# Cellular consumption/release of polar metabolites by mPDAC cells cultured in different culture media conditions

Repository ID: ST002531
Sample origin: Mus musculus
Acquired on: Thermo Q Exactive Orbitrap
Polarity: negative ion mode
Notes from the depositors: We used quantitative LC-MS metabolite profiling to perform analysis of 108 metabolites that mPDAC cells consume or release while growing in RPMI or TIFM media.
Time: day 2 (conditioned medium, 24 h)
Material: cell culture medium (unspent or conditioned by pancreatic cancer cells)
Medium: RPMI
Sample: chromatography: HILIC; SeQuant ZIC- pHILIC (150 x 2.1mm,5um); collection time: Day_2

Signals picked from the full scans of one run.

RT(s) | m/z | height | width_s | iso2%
119 | 347.283 | 1.9e6 | 19 | -
119 | 667.539 | 1.5e6 | 15 | 11
119 | 683.501 | 1.0e6 | 15 | -
119 | 281.251 | 1.0e6 | 17 | 20
119 | 283.140 | 9.2e5 | 13 | -
119 | 372.278 | 8.4e5 | 16 | -
119 | 297.296 | 7.9e5 | 15 | -
119 | 295.280 | 7.2e5 | 15 | -
119 | 724.606 | 4.7e5 | 15 | -
119 | 687.585 | 4.0e5 | 15 | -
119 | 283.253 | 3.9e5 | 20 | -
119 | 309.177 | 3.4e5 | 12 | -
119 | 865.178 | 2.8e5 | 15 | -
119 | 294.185 | 2.8e5 | 14 | -
119 | 159.498 | 2.8e5 | 8 | -
119 | 613.547 | 2.7e5 | 13 | -
119 | 354.222 | 2.5e5 | 13 | -
119 | 457.230 | 2.4e5 | 21 | -
120 | 269.124 | 1.8e6 | 12 | -
120 | 373.172 | 4.7e5 | 13 | -
120 | 659.553 | 4.5e5 | 14 | -
120 | 159.505 | 4.0e5 | 14 | -
120 | 714.585 | 3.6e5 | 12 | -
120 | 638.013 | 3.1e5 | 6 | -
122 | 686.555 | 3.2e5 | 15 | -
122 | 423.984 | 3.0e5 | 8 | -
122 | 413.200 | 2.5e5 | 17 | -
122 | 641.452 | 2.5e5 | 13 | -
123 | 227.204 | 3.2e6 | 16 | -
123 | 96.970 | 7.6e5 | 51 | -
123 | 436.249 | 6.2e5 | 16 | -
123 | 420.300 | 4.2e5 | 24 | -
123 | 255.195 | 2.8e5 | 22 | -
123 | 392.268 | 2.7e5 | 17 | -
123 | 255.272 | 2.7e5 | 6 | -
123 | 239.142 | 2.6e5 | 23 | -
123 | 241.219 | 2.5e5 | 20 | -
123 | 271.289 | 2.4e5 | 13 | -
124 | 255.108 | 6.0e5 | 13 | -
124 | 205.162 | 2.9e5 | 21 | -
124 | 257.178 | 2.4e5 | 10 | -
125 | 255.224 | 9.3e5 | 21 | -
125 | 168.991 | 3.7e5 | 9 | -
125 | 366.253 | 2.7e5 | 24 | -
126 | 248.082 | 1.4e6 | 14 | -
126 | 212.981 | 4.6e5 | 8 | -
126 | 353.052 | 3.5e5 | 12 | -
127 | 367.246 | 4.0e5 | 22 | -
133 | 217.054 | 2.5e6 | 9 | -
133 | 220.064 | 7.5e5 | 11 | -
133 | 157.125 | 5.3e5 | 11 | -
134 | 216.058 | 5.3e5 | 11 | -
134 | 249.034 | 3.0e5 | 9 | -
134 | 498.293 | 2.4e5 | 14 | -
139 | 148.954 | 3.4e5 | 12 | -
144 | 391.289 | 1.0e6 | 14 | 5
146 | 187.009 | 2.1e6 | 10 | 4
149 | 94.981 | 4.0e6 | 27 | -
149 | 297.137 | 3.1e5 | 8 | -
151 | 129.057 | 1.7e7 | 10 | -
151 | 207.014 | 1.2e6 | 11 | 5
151 | 237.126 | 8.0e5 | 53 | -
151 | 188.953 | 4.1e5 | 7 | -
152 | 84.010 | 1.1e6 | 8 | -
152 | 100.986 | 5.0e5 | 66 | -
152 | 182.047 | 2.8e5 | 10 | -
156 | 84.010 | 1.1e6 | 4 | -
157 | 94.981 | 4.2e6 | 12 | -
157 | 104.000 | 1.2e6 | 49 | -
157 | 116.929 | 1.1e6 | 21 | -
157 | 100.986 | 4.8e5 | 11 | -
158 | 172.959 | 1.0e6 | 37 | -
163 | 94.981 | 4.3e6 | 6 | -
163 | 84.010 | 1.1e6 | 16 | -
164 | 172.993 | 4.6e5 | 12 | 5
165 | 149.002 | 3.7e5 | 13 | -
169 | 100.986 | 4.7e5 | 6 | -
171 | 371.063 | 7.1e5 | 16 | 4
180 | 94.981 | 4.3e6 | 5 | 3
181 | 75.009 | 3.3e5 | 4 | -
182 | 94.981 | 4.1e6 | 7 | 3
184 | 84.010 | 9.8e5 | 17 | -
187 | 100.986 | 4.9e5 | 17 | -
190 | 75.009 | 1.0e7 | 7 | -
190 | 96.970 | 4.5e5 | 23 | -
191 | 75.009 | 1.2e7 | 8 | -
194 | 94.981 | 4.0e6 | 16 | -
194 | 104.000 | 1.5e6 | 19 | -
197 | 75.009 | 1.7e7 | 11 | -
203 | 75.009 | 1.8e7 | 7 | -
205 | 75.009 | 1.5e7 | 5 | -
210 | 371.063 | 2.3e6 | 7 | 4
210 | 237.126 | 7.8e5 | 13 | -
210 | 115.041 | 5.0e5 | 6 | -
210 | 139.065 | 4.0e5 | 6 | -
210 | 96.971 | 3.6e5 | 7 | -
210 | 147.013 | 3.0e5 | 5 | -
211 | 127.062 | 1.2e6 | 6 | -
211 | 121.042 | 1.1e6 | 6 | -
211 | 135.972 | 4.7e5 | 23 | -
213 | 123.903 | 3.0e5 | 7 | -
214 | 178.052 | 2.4e5 | 8 | -
215 | 121.030 | 7.5e5 | 8 | -
216 | 100.986 | 4.7e5 | 11 | -
217 | 75.009 | 1.2e7 | 12 | -
217 | 123.903 | 4.4e5 | 5 | -
217 | 105.937 | 3.1e5 | 18 | -
222 | 527.018 | 4.2e5 | 16 | 13
225 | 75.009 | 6.9e6 | 23 | -
225 | 353.052 | 4.6e6 | 16 | 4
228 | 94.981 | 4.5e6 | 7 | -
229 | 124.992 | 4.1e5 | 6 | -
231 | 75.009 | 5.0e6 | 6 | -
233 | 94.981 | 4.4e6 | 8 | -
237 | 183.068 | 1.7e6 | 13 | -
238 | 96.971 | 4.9e5 | 21 | -
242 | 84.010 | 8.7e5 | 35 | -
242 | 100.986 | 5.1e5 | 14 | -
245 | 168.068 | 8.6e5 | 13 | -
250 | 94.981 | 4.8e6 | 14 | -
250 | 96.971 | 4.4e5 | 4 | -
250 | 137.037 | 3.9e5 | 12 | -
252 | 75.009 | 1.9e6 | 11 | -
254 | 133.993 | 8.7e5 | 11 | 5
254 | 100.986 | 5.0e5 | 23 | -
256 | 96.971 | 4.7e5 | 17 | -
265 | 84.010 | 8.7e5 | 19 | -
271 | 96.971 | 4.8e5 | 8 | -
272 | 84.010 | 9.1e5 | 22 | -
277 | 94.981 | 4.8e6 | 11 | -
279 | 116.929 | 6.6e5 | 18 | -
279 | 242.015 | 2.6e5 | 15 | 6
281 | 87.009 | 6.3e5 | 5 | -
283 | 104.000 | 1.4e6 | 38 | -
283 | 133.052 | 2.7e5 | 15 | -
284 | 75.009 | 4.2e5 | 17 | -
285 | 94.981 | 4.8e6 | 12 | -
286 | 87.009 | 5.3e6 | 5 | -
292 | 87.009 | 1.0e7 | 4 | 1
292 | 84.010 | 9.1e5 | 7 | -
292 | 178.052 | 5.7e5 | 15 | -
295 | 87.009 | 9.9e6 | 8 | 1
296 | 110.977 | 3.1e5 | 5 | -
297 | 104.000 | 1.4e6 | 27 | -
297 | 116.929 | 6.8e5 | 12 | -
298 | 84.010 | 9.7e5 | 18 | -
301 | 96.971 | 4.7e5 | 23 | -
301 | 110.977 | 3.9e5 | 10 | -
302 | 100.986 | 5.0e5 | 18 | -
307 | 94.981 | 5.2e6 | 23 | -
308 | 227.135 | 2.6e5 | 18 | -
311 | 218.105 | 5.8e5 | 18 | -
311 | 115.071 | 5.4e5 | 14 | -
317 | 84.010 | 9.9e5 | 11 | -
320 | 82.955 | 3.3e5 | 7 | -
320 | 256.921 | 3.1e5 | 13 | -
327 | 164.073 | 4.0e6 | 17 | -
327 | 84.010 | 1.0e6 | 6 | -
327 | 338.040 | 4.3e5 | 19 | -
329 | 104.000 | 1.4e6 | 62 | -
330 | 94.981 | 5.6e6 | 20 | -
332 | 96.971 | 4.6e5 | 13 | -
336 | 84.010 | 1.1e6 | 17 | -
338 | 116.929 | 6.6e5 | 18 | -
338 | 107.054 | 3.5e5 | 5 | -
344 | 148.072 | 1.5e6 | 17 | -
344 | 195.907 | 3.5e5 | 152 | -
345 | 94.051 | 2.0e6 | 13 | -
347 | 292.143 | 8.1e5 | 25 | 2
347 | 272.885 | 6.0e5 | 151 | -
347 | 96.970 | 4.3e5 | 8 | -
347 | 322.039 | 2.9e5 | 17 | -
347 | 120.047 | 2.8e5 | 14 | -
348 | 194.907 | 2.4e6 | 153 | -
348 | 172.959 | 1.3e6 | 95 | -
348 | 116.929 | 7.1e5 | 23 | -
348 | 126.021 | 2.5e5 | 18 | -
349 | 107.054 | 1.3e6 | 17 | -
351 | 130.088 | 2.6e5 | 18 | -
353 | 89.025 | 5.9e5 | 4 | -
354 | 84.010 | 1.2e6 | 12 | -
355 | 140.049 | 6.0e5 | 16 | -
361 | 92.035 | 9.2e6 | 7 | -
362 | 89.025 | 3.6e7 | 6 | -
362 | 130.088 | 1.0e7 | 6 | -
363 | 366.966 | 2.6e5 | 11 | -
363 | 103.016 | 2.4e5 | 13 | -
364 | 270.977 | 3.7e5 | 13 | -
366 | 304.055 | 2.9e5 | 12 | -
367 | 288.988 | 5.3e5 | 12 | -
367 | 187.050 | 2.8e5 | 5 | -
368 | 89.022 | 9.6e5 | 13 | -
369 | 130.088 | 2.0e7 | 7 | -
370 | 92.032 | 3.2e5 | 8 | -
372 | 89.025 | 1.3e8 | 9 | -
372 | 91.032 | 6.4e5 | 18 | -
374 | 92.035 | 4.7e7 | 6 | 1
374 | 187.043 | 2.6e7 | 13 | 1
374 | 190.054 | 1.7e7 | 14 | -
374 | 186.047 | 6.4e6 | 13 | 24
374 | 189.057 | 4.0e6 | 13 | 14
374 | 193.064 | 2.5e6 | 13 | -
374 | 221.014 | 1.1e6 | 5 | -
374 | 89.028 | 1.1e6 | 13 | -
374 | 224.024 | 7.4e5 | 5 | -
374 | 91.029 | 6.1e5 | 19 | -
374 | 192.067 | 5.7e5 | 13 | -
374 | 115.022 | 5.4e5 | 19 | -
374 | 89.018 | 2.7e5 | 15 | -
375 | 89.029 | 4.0e5 | 13 | -
375 | 133.032 | 3.5e5 | 20 | -
375 | 89.032 | 2.5e5 | 12 | -
375 | 89.020 | 2.5e5 | 14 | -
377 | 89.025 | 1.2e8 | 8 | -
377 | 94.981 | 6.3e6 | 28 | -
377 | 92.039 | 2.5e5 | 17 | -
381 | 92.035 | 4.1e7 | 10 | -
381 | 123.990 | 7.7e5 | 13 | -
382 | 96.970 | 4.7e5 | 50 | -
383 | 146.967 | 2.4e6 | 11 | -
383 | 236.955 | 2.4e5 | 33 | -
386 | 89.025 | 3.5e7 | 7 | -
387 | 123.990 | 6.5e5 | 8 | -
388 | 313.933 | 4.1e5 | 27 | -
389 | 92.035 | 1.0e7 | 8 | -
389 | 235.955 | 2.7e6 | 32 | -
391 | 123.990 | 5.7e5 | 5 | -
393 | 94.981 | 6.6e6 | 14 | -
393 | 84.010 | 1.4e6 | 18 | -
396 | 130.088 | 2.0e7 | 10 | -
396 | 128.036 | 8.9e5 | 4 | -
400 | 128.036 | 5.9e6 | 5 | -
400 | 133.053 | 1.1e6 | 5 | -
402 | 84.010 | 1.5e6 | 14 | -
402 | 100.986 | 4.8e5 | 13 | -
404 | 271.064 | 8.1e5 | 15 | -
406 | 94.981 | 7.0e6 | 21 | -
406 | 172.959 | 1.0e6 | 25 | -
411 | 94.981 | 6.6e6 | 7 | -
411 | 84.010 | 1.5e6 | 12 | -
411 | 96.970 | 4.1e5 | 43 | -
412 | 148.045 | 3.5e6 | 17 | 4
416 | 203.084 | 6.2e5 | 19 | -
416 | 128.031 | 3.2e5 | 13 | -
417 | 130.040 | 2.9e5 | 14 | -
418 | 133.053 | 1.2e7 | 12 | -
419 | 128.036 | 6.3e7 | 12 | -
421 | 91.004 | 1.4e6 | 7 | -
425 | 133.053 | 1.7e7 | 7 | -
425 | 128.031 | 6.3e5 | 14 | -
425 | 128.023 | 2.9e5 | 13 | -
427 | 128.049 | 2.4e5 | 14 | -
429 | 91.004 | 4.1e6 | 7 | -
429 | 155.011 | 3.2e5 | 30 | -
430 | 262.097 | 6.8e5 | 20 | -
431 | 128.036 | 1.1e8 | 19 | 1
431 | 133.053 | 2.2e7 | 7 | -
431 | 257.080 | 1.6e6 | 21 | -
431 | 132.050 | 6.7e5 | 23 | -
431 | 278.127 | 3.2e5 | 14 | -
431 | 129.033 | 2.9e5 | 23 | -
431 | 227.962 | 2.4e5 | 25 | -
433 | 128.051 | 2.6e5 | 14 | -
433 | 279.062 | 2.5e5 | 21 | -
435 | 128.021 | 2.5e5 | 5 | -
439 | 379.981 | 2.9e5 | 44 | 12
441 | 91.004 | 8.4e6 | 11 | -
441 | 302.003 | 3.0e6 | 41 | 6
441 | 307.020 | 5.7e5 | 42 | -
442 | 140.987 | 9.3e5 | 31 | -
445 | 91.004 | 8.9e6 | 12 | -
445 | 144.031 | 9.7e5 | 8 | -
445 | 146.047 | 5.8e5 | 8 | -
445 | 239.061 | 3.9e5 | 8 | -
447 | 218.965 | 3.5e5 | 11 | -
448 | 195.907 | 2.8e5 | 80 | -
449 | 272.885 | 5.1e5 | 78 | -
449 | 197.105 | 2.9e5 | 19 | -
450 | 194.907 | 2.0e6 | 80 | -
453 | 96.970 | 4.4e5 | 5 | -
455 | 84.010 | 2.0e6 | 22 | -
456 | 94.981 | 7.9e6 | 11 | -
457 | 96.971 | 4.4e5 | 5 | -
459 | 199.039 | 2.6e5 | 11 | -
460 | 100.986 | 4.4e5 | 7 | -
462 | 116.073 | 5.9e6 | 12 | -
462 | 95.981 | 3.6e5 | 24 | -
462 | 121.089 | 2.7e5 | 12 | -
463 | 94.981 | 8.7e6 | 11 | -
463 | 104.000 | 1.5e6 | 53 | -
463 | 100.986 | 4.3e5 | 8 | -
465 | 84.010 | 2.1e6 | 13 | -
466 | 276.111 | 8.6e5 | 14 | -
467 | 450.078 | 3.5e5 | 14 | 7
468 | 100.986 | 4.4e5 | 26 | -
468 | 151.027 | 2.5e5 | 13 | -
471 | 232.927 | 5.8e5 | 31 | -
474 | 172.959 | 4.1e6 | 34 | -
475 | 235.955 | 5.3e5 | 36 | -
475 | 173.959 | 3.8e5 | 32 | -
475 | 154.949 | 2.7e5 | 32 | -
475 | 76.971 | 2.5e5 | 31 | -
481 | 156.079 | 2.5e7 | 5 | -
481 | 181.102 | 5.3e5 | 11 | -
482 | 114.057 | 7.4e6 | 13 | 1
482 | 119.074 | 2.8e6 | 13 | -
482 | 104.000 | 1.8e6 | 24 | -
484 | 271.143 | 4.3e5 | 11 | -
485 | 128.036 | 9.7e5 | 16 | -
485 | 116.929 | 6.5e5 | 127 | -
490 | 256.005 | 4.7e5 | 19 | -
490 | 259.057 | 4.6e5 | 20 | -
490 | 399.130 | 2.5e5 | 20 | -
491 | 156.079 | 1.3e8 | 15 | 1
491 | 321.152 | 6.2e7 | 14 | 2
491 | 320.156 | 1.4e7 | 14 | -
491 | 155.076 | 4.0e6 | 15 | -
491 | 192.056 | 3.5e6 | 19 | -
491 | 313.166 | 1.3e6 | 15 | -
491 | 319.152 | 9.8e5 | 14 | -
491 | 486.224 | 8.9e5 | 12 | -
491 | 485.228 | 4.7e5 | 12 | -
491 | 92.035 | 4.6e5 | 19 | -
491 | 202.085 | 4.6e5 | 14 | -
491 | 478.238 | 4.5e5 | 12 | -
491 | 96.978 | 3.6e5 | 44 | -
491 | 181.079 | 3.0e5 | 18 | -
491 | 216.046 | 2.7e5 | 25 | -
491 | 238.004 | 2.7e5 | 25 | -
491 | 394.213 | 2.5e5 | 22 | -
492 | 260.054 | 1.8e6 | 20 | -
492 | 337.155 | 9.5e5 | 14 | -
492 | 178.061 | 6.1e5 | 18 | -
492 | 199.085 | 4.5e5 | 13 | -
492 | 138.068 | 4.0e5 | 9 | -
492 | 105.039 | 4.0e5 | 13 | -
492 | 179.058 | 3.0e5 | 11 | -
492 | 76.971 | 2.9e5 | 15 | -
492 | 425.126 | 2.5e5 | 15 | -
493 | 94.981 | 1.3e7 | 34 | -
493 | 180.068 | 3.3e6 | 13 | -
493 | 219.075 | 1.3e6 | 20 | -
493 | 194.053 | 1.2e6 | 18 | -
493 | 182.076 | 1.1e6 | 19 | -
493 | 156.073 | 1.1e6 | 14 | -
493 | 96.970 | 5.2e5 | 28 | -
493 | 74.024 | 2.4e5 | 9 | -
495 | 95.981 | 4.7e5 | 33 | -
495 | 270.092 | 4.3e5 | 11 | -
495 | 342.122 | 3.6e5 | 14 | -
495 | 76.971 | 3.1e5 | 5 | -
498 | 96.978 | 3.5e5 | 45 | -
499 | 156.086 | 5.7e5 | 15 | -
501 | 94.981 | 1.2e7 | 10 | -
501 | 84.010 | 2.4e6 | 19 | -
501 | 338.032 | 1.1e6 | 16 | 7
501 | 128.036 | 5.9e5 | 10 | -
501 | 170.998 | 4.4e5 | 83 | -
501 | 100.986 | 4.1e5 | 11 | -
501 | 227.080 | 2.6e5 | 12 | -
501 | 337.036 | 2.5e5 | 14 | -
502 | 104.000 | 1.7e6 | 8 | -
509 | 76.971 | 3.4e5 | 12 | -
510 | 173.959 | 5.6e5 | 33 | -
511 | 154.949 | 3.9e5 | 33 | -
512 | 172.959 | 5.6e6 | 33 | -
512 | 194.907 | 1.3e6 | 36 | -
512 | 76.971 | 3.3e5 | 8 | -
512 | 135.031 | 3.0e5 | 4 | -
513 | 272.885 | 2.5e5 | 34 | -
518 | 182.086 | 5.5e6 | 12 | -
518 | 84.010 | 2.5e6 | 18 | -
518 | 96.971 | 5.5e5 | 14 | -
518 | 181.083 | 2.4e5 | 12 | -
519 | 94.981 | 1.2e7 | 10 | -
519 | 135.031 | 1.6e6 | 11 | -
519 | 139.044 | 4.0e5 | 11 | -
521 | 235.955 | 4.6e5 | 31 | -
521 | 169.057 | 4.5e5 | 12 | -
522 | 290.090 | 2.0e6 | 13 | 2
522 | 174.956 | 3.4e5 | 33 | -
523 | 297.088 | 5.3e5 | 11 | -
523 | 464.057 | 3.5e5 | 13 | 10
527 | 232.927 | 8.0e5 | 31 | -
527 | 310.905 | 3.4e5 | 29 | -
528 | 94.981 | 1.1e7 | 35 | -
528 | 78.919 | 6.2e5 | 4 | -
529 | 76.971 | 3.5e5 | 36 | -
531 | 80.917 | 9.8e5 | 7 | -
531 | 98.968 | 8.9e5 | 4 | -
531 | 330.864 | 5.9e5 | 13 | 102
533 | 78.919 | 9.6e5 | 11 | -
533 | 140.920 | 6.2e5 | 11 | -
533 | 142.918 | 6.2e5 | 12 | -
535 | 96.970 | 1.7e7 | 4 | -
535 | 254.884 | 3.7e6 | 12 | -
535 | 252.886 | 3.5e6 | 12 | -
535 | 255.883 | 3.3e5 | 14 | -
535 | 253.886 | 3.2e5 | 12 | -
536 | 98.968 | 1.0e7 | 5 | -
